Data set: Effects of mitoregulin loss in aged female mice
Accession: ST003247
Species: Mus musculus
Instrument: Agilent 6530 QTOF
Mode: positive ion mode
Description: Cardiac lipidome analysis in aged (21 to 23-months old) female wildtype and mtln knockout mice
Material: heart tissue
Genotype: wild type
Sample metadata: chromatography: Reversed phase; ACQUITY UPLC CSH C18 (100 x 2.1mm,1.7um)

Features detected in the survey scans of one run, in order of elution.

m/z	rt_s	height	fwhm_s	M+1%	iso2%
746.587	461	4.1e3	10	-	-
1458.088	461	3.6e3	4	91	-
632.525	461	3.1e3	6	-	-
1465.166	461	4.0e3	5	84	-
1629.672	461	3.5e3	4	79	-
1484.104	462	1.1e4	6	94	46
1590.142	462	5.6e3	6	95	-
1212.872	462	2.8e3	4	77	-
979.610	462	2.4e3	6	-	-
840.592	463	4.6e3	6	-	-
796.079	463	3.0e3	4	-	-
873.562	463	2.7e3	6	-	-
1607.141	463	2.6e3	6	-	-
1501.089	463	2.1e3	3	-	-
1223.867	463	1.7e3	3	-	-
756.553	463	2.1e4	7	-	-
769.583	463	8.2e3	8	-	-
1612.151	463	3.3e3	6	60	-
1592.659	463	2.1e3	4	183	-
1225.380	463	1.7e3	4	147	-
1642.672	463	1.7e3	4	152	-
718.575	464	5.6e3	7	45	20
964.651	464	3.7e3	5	56	-
1236.871	464	1.7e3	4	-	-
1510.120	465	1.2e4	6	90	55
1616.158	465	6.9e3	6	105	62
809.088	465	4.8e3	5	-	-
1491.172	465	4.0e3	6	92	51
1516.127	465	3.9e3	6	-	-
647.460	465	2.5e3	5	55	-
1508.110	465	2.3e3	6	88	-
822.602	465	2.3e4	7	50	17
766.570	465	8.7e3	6	-	-
1536.132	465	8.0e3	5	88	52
195.123	465	5.6e3	9	-	-
239.149	465	5.2e3	9	-	-
1534.121	465	5.1e3	6	85	-
709.502	465	3.3e3	5	86	-
134.118	465	3.1e3	6	-	-
224.128	465	2.9e3	7	-	-
